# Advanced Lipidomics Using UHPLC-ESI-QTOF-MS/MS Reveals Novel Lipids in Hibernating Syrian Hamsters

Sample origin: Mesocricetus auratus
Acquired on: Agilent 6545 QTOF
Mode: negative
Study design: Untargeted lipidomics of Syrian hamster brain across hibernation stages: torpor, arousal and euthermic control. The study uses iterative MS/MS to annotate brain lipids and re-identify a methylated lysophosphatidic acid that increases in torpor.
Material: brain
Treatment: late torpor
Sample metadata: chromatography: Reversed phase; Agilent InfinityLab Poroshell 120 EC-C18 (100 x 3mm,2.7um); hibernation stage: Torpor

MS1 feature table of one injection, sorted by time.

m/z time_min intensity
976.667 11.98 5.2e3
1052.767 11.98 3.9e3
981.705 11.98 3.7e3
1038.664 11.98 3.6e3
972.647 11.98 3.5e3
930.642 11.98 2.9e3
1486.353 11.98 2.7e3
883.611 11.98 2.7e3
945.613 11.98 2.5e3
824.580 11.98 2.3e3
1096.931 11.98 2.2e3
962.607 11.98 2.2e3
167.037 11.98 1.9e3
1104.869 11.98 1.6e3
1120.663 11.98 1.5e3
1062.702 11.98 1.5e3
911.649 11.98 1.5e3
354.344 11.98 1.2e3
832.618 11.99 5.8e3
1058.670 11.99 5.4e3
805.595 11.99 4.3e3
982.674 11.99 4.2e3
1140.674 11.99 1.8e3
1064.676 11.99 1.5e3
855.655 12.00 4.8e3
852.691 12.00 3.8e3
509.456 12.00 2.0e3
366.269 12.00 1.2e3
454.397 12.00 1.0e3
888.609 12.01 6.3e3
824.615 12.01 4.2e3
970.615 12.01 2.7e3
928.664 12.01 2.4e3
596.541 12.01 1.9e3
288.029 12.01 1.6e3
641.536 12.01 1.3e3
657.578 12.02 7.2e3
970.664 12.02 6.0e3
898.662 12.02 5.3e3
942.634 12.02 5.1e3
681.529 12.02 2.9e3
892.602 12.02 2.9e3
630.558 12.02 2.7e3
622.476 12.02 2.4e3
974.686 12.02 2.4e3
696.549 12.02 2.0e3
1094.951 12.02 1.8e3
831.590 12.02 1.6e3
656.573 12.02 1.6e3
403.263 12.02 1.1e3
501.270 12.02 1.0e3
983.996 12.02 9.1e2
667.550 12.02 6.9e3
1028.768 12.02 6.7e3
353.341 12.02 4.5e3
1056.691 12.02 4.2e3
683.593 12.02 3.0e3
1008.692 12.02 2.5e3
893.688 12.02 2.4e3
605.477 12.02 2.2e3
734.593 12.02 2.0e3
1138.692 12.02 1.9e3
1180.681 12.02 1.6e3
713.432 12.02 1.6e3
945.646 12.02 1.1e3
778.599 12.03 6.1e3
481.425 12.03 4.0e3
983.017 12.03 2.9e3
984.740 12.03 2.2e3
794.605 12.03 1.3e3
858.660 12.04 6.4e3
1010.757 12.04 5.6e3
885.681 12.04 5.2e3
727.619 12.04 4.0e3
701.603 12.04 3.5e3
964.706 12.04 3.2e3
688.515 12.04 2.5e3
821.594 12.04 2.4e3
495.441 12.04 2.3e3
663.514 12.04 2.2e3
978.751 12.04 1.9e3
674.583 12.04 1.6e3
638.606 12.04 1.6e3
668.574 12.05 7.1e3
796.666 12.05 6.7e3
832.641 12.05 5.9e3
1561.373 12.05 4.8e3
746.590 12.05 4.1e3
368.360 12.05 4.0e3
642.559 12.05 3.8e3
938.689 12.05 3.3e3
287.993 12.05 3.3e3
720.578 12.05 2.9e3
1560.370 12.05 2.8e3
632.597 12.05 2.6e3
700.595 12.05 2.4e3
725.603 12.05 2.1e3
664.621 12.05 1.9e3
1536.352 12.05 1.9e3
752.605 12.05 1.9e3
693.566 12.05 1.7e3
910.655 12.05 1.7e3
823.599 12.05 1.5e3
738.593 12.05 1.5e3
974.607 12.05 1.1e3
388.029 12.05 9.3e2
1037.711 12.06 5.8e3
662.608 12.06 5.2e3
579.515 12.06 4.5e3
337.234 12.06 4.0e3
595.541 12.06 3.8e3
636.593 12.06 3.8e3
1036.772 12.06 3.7e3
722.629 12.06 3.4e3
699.587 12.06 2.9e3
1119.713 12.06 2.6e3
672.571 12.06 1.8e3
143.990 12.06 1.7e3
1201.717 12.06 1.7e3
621.473 12.07 5.8e3
365.266 12.07 5.3e3
844.606 12.07 5.2e3
593.019 12.07 4.9e3
331.263 12.07 3.1e3
897.671 12.07 2.6e3
682.591 12.07 1.9e3
441.032 12.07 1.8e3
1024.758 12.07 1.7e3
799.012 12.07 1.6e3
185.154 12.07 1.5e3
948.590 12.07 1.5e3
593.550 12.07 1.4e3
555.348 12.07 1.3e3
359.030 12.07 1.3e3
717.010 12.07 1.1e3
709.609 12.07 3.6e3
693.479 12.07 1.9e3
710.566 12.07 1.4e3
753.567 12.07 1.3e3
457.276 12.07 1.2e3
840.691 12.08 4.3e3
896.680 12.08 2.7e3
1060.687 12.08 1.9e3
978.684 12.08 1.3e3
900.710 12.08 1.3e3
232.170 12.08 1.0e3
676.546 12.08 9.6e2
1002.599 12.09 6.7e3
928.670 12.09 3.5e3
695.546 12.09 3.5e3
994.716 12.09 2.9e3
960.739 12.09 2.0e3
894.615 12.09 1.8e3
523.472 12.09 1.7e3
721.607 12.09 1.7e3
650.301 12.09 1.6e3
551.503 12.09 1.6e3
1166.605 12.09 1.5e3
1038.779 12.09 1.2e3
499.273 12.09 1.0e3
936.581 12.09 8.8e2
912.713 12.10 7.3e3
915.689 12.10 6.7e3
812.616 12.10 3.0e3
817.641 12.10 2.0e3
278.186 12.10 1.7e3
843.655 12.10 1.6e3
934.694 12.10 1.5e3
371.065 12.10 1.3e3
606.481 12.10 1.1e3
306.218 12.10 9.7e2
1584.274 12.11 7.3e3
958.628 12.11 7.0e3
1028.767 12.11 5.1e3
1084.602 12.11 3.3e3
1610.289 12.11 3.3e3
1104.867 12.11 3.1e3
908.603 12.11 3.1e3
906.602 12.11 2.7e3
1110.947 12.11 2.4e3
926.705 12.11 2.4e3
1118.884 12.11 2.3e3
966.687 12.11 2.2e3
557.492 12.11 2.1e3
841.569 12.11 2.0e3
786.604 12.11 2.0e3
1082.916 12.11 1.9e3
984.670 12.11 1.6e3
1152.868 12.11 1.6e3
1132.899 12.11 1.5e3
167.037 12.11 1.2e3
911.654 12.11 1.2e3
903.690 12.11 1.2e3
187.096 12.11 1.2e3
1054.783 12.12 5.4e3
1154.688 12.12 3.3e3
1196.676 12.12 2.5e3
944.656 12.12 2.1e3
867.596 12.12 2.0e3
971.674 12.12 1.6e3
303.232 12.12 1.3e3
854.573 12.12 1.3e3
1026.659 12.12 1.2e3
1635.391 12.12 1.2e3
923.575 12.12 1.0e3
725.451 12.12 9.2e2
962.757 12.12 1.9e3
739.590 12.12 1.4e3
613.497 12.12 1.3e3
1278.679 12.12 1.3e3
665.514 12.12 1.2e3
221.153 12.12 9.9e2
293.176 12.13 4.8e3
1028.615 12.13 4.6e3
1110.618 12.13 2.2e3
648.286 12.13 1.8e3
914.684 12.13 1.8e3
389.290 12.13 1.6e3
399.311 12.13 1.3e3
633.458 12.13 1.1e3
1192.620 12.13 1.1e3
373.045 12.13 1.0e3
383.173 12.13 1.0e3
639.512 12.14 6.3e3
631.506 12.14 4.5e3
884.717 12.14 2.7e3
861.675 12.14 2.6e3
179.055 12.14 2.4e3
891.627 12.14 2.0e3
972.630 12.14 1.9e3
423.297 12.14 1.6e3
730.289 12.14 1.3e3
524.368 12.14 1.1e3
812.292 12.14 8.1e2
834.657 12.15 3.1e3
798.681 12.15 2.1e3
221.048 12.15 1.6e3
309.279 12.15 1.6e3
884.676 12.15 1.2e3
433.317 12.15 1.2e3
949.599 12.15 1.0e3
418.324 12.15 1.0e3
443.337 12.15 9.4e2
577.395 12.15 9.1e2
483.313 12.15 8.5e2
896.718 12.16 7.0e3
1004.768 12.16 3.2e3
695.631 12.16 2.7e3
836.695 12.16 2.3e3
768.670 12.16 1.7e3
415.305 12.16 1.6e3
744.625 12.16 1.6e3
899.695 12.16 1.6e3
771.644 12.16 1.4e3
694.481 12.16 1.3e3
638.608 12.17 6.6e3
1030.783 12.17 5.2e3
924.674 12.17 3.4e3
970.669 12.17 1.8e3
701.573 12.17 1.7e3
685.539 12.17 1.1e3
978.721 12.17 1.1e3
1034.710 12.17 5.4e3
981.770 12.17 3.7e3
1056.691 12.17 2.5e3
738.659 12.17 2.3e3
974.688 12.17 1.5e3
1138.692 12.17 1.5e3
938.820 12.17 1.5e3
829.640 12.17 1.2e3
1180.683 12.17 1.0e3
786.625 12.17 9.5e2
930.885 12.18 6.5e3
1006.783 12.18 6.5e3
902.854 12.18 5.7e3
728.539 12.18 4.6e3
726.540 12.18 4.0e3
158.974 12.18 3.3e3
746.640 12.18 2.0e3
130.943 12.18 1.9e3
924.805 12.18 1.7e3
958.789 12.18 1.5e3
972.806 12.18 1.5e3
974.608 12.18 9.1e2
712.639 12.19 6.2e3
734.592 12.19 5.3e3
620.597 12.19 4.1e3
736.644 12.19 2.3e3
664.623 12.19 2.0e3
650.608 12.19 1.5e3
742.654 12.19 1.1e3
722.632 12.19 1.1e3
704.625 12.19 1.0e3
793.655 12.20 3.5e3
1038.785 12.20 2.6e3
371.065 12.20 1.5e3
914.727 12.20 1.3e3
720.605 12.20 1.2e3
868.001 12.20 1.1e3
637.416 12.20 9.9e2
854.708 12.21 4.1e3
745.631 12.21 2.0e3
1052.719 12.22 4.1e3
910.695 12.22 3.8e3
1074.701 12.22 3.5e3
942.682 12.22 3.2e3
860.668 12.22 3.0e3
992.697 12.22 2.2e3
1156.704 12.22 1.6e3
665.527 12.22 1.5e3
1011.760 12.22 1.4e3
242.966 12.22 8.4e2
732.650 12.22 5.3e3
826.632 12.22 4.8e3
1040.802 12.22 2.0e3
1469.947 12.22 1.8e3
908.635 12.22 1.8e3
810.606 12.22 1.3e3
885.627 12.22 1.3e3
911.644 12.22 1.1e3
1037.770 12.22 1.0e3
834.633 12.23 5.5e3
876.671 12.23 4.8e3
900.714 12.23 3.5e3
833.630 12.23 2.9e3
878.626 12.23 2.3e3
652.594 12.23 2.2e3
982.717 12.23 2.0e3
904.691 12.23 1.7e3
882.619 12.23 1.6e3
607.566 12.23 1.5e3
1491.929 12.23 1.2e3
960.632 12.23 1.2e3
934.612 12.23 1.1e3
922.692 12.23 9.1e2
409.404 12.24 5.9e3
800.616 12.24 5.6e3
983.017 12.24 2.8e3
852.610 12.24 2.1e3
883.686 12.24 2.0e3
1519.958 12.24 1.1e3
948.591 12.24 1.0e3
1014.788 12.25 5.7e3
988.773 12.25 4.7e3
625.572 12.25 1.1e3
651.555 12.25 9.7e2
483.303 12.25 9.0e2
579.535 12.26 2.1e3
1026.774 12.26 2.0e3
1545.974 12.26 1.2e3
1048.757 12.26 1.0e3
720.594 12.26 9.7e2
938.757 12.27 4.4e3
898.734 12.27 3.0e3
581.529 12.27 2.6e3
565.519 12.27 1.8e3
1052.789 12.27 1.4e3
1056.799 12.27 1.4e3
205.159 12.27 1.3e3
954.721 12.27 5.9e3
926.691 12.27 3.1e3
677.571 12.27 2.6e3
1036.724 12.27 2.6e3
120.039 12.27 8.5e2
894.619 12.27 8.4e2
928.700 12.28 4.2e3
899.683 12.28 2.2e3
1495.959 12.28 2.0e3
984.688 12.28 1.9e3
1010.703 12.28 1.6e3
1517.944 12.28 1.2e3
669.568 12.28 1.2e3
739.590 12.28 1.2e3
1066.690 12.28 1.2e3
758.637 12.28 8.9e2
741.603 12.29 7.2e3
762.622 12.29 5.4e3
902.685 12.29 5.1e3
695.582 12.29 4.6e3
626.359 12.29 3.7e3
648.629 12.29 1.9e3
565.438 12.29 8.4e2
884.717 12.30 2.4e3
759.613 12.30 1.8e3
331.263 12.30 1.4e3
736.607 12.30 1.1e3
925.697 12.30 8.3e2
691.543 12.31 4.4e3
410.407 12.31 2.0e3
1521.975 12.31 1.6e3
1543.959 12.31 1.5e3
755.651 12.31 1.4e3
721.597 12.31 1.2e3
658.590 12.31 1.1e3
528.966 12.31 8.4e2
752.676 12.32 4.2e3
723.625 12.32 6.7e3
696.605 12.32 4.2e3
774.622 12.32 2.6e3
652.609 12.32 1.7e3
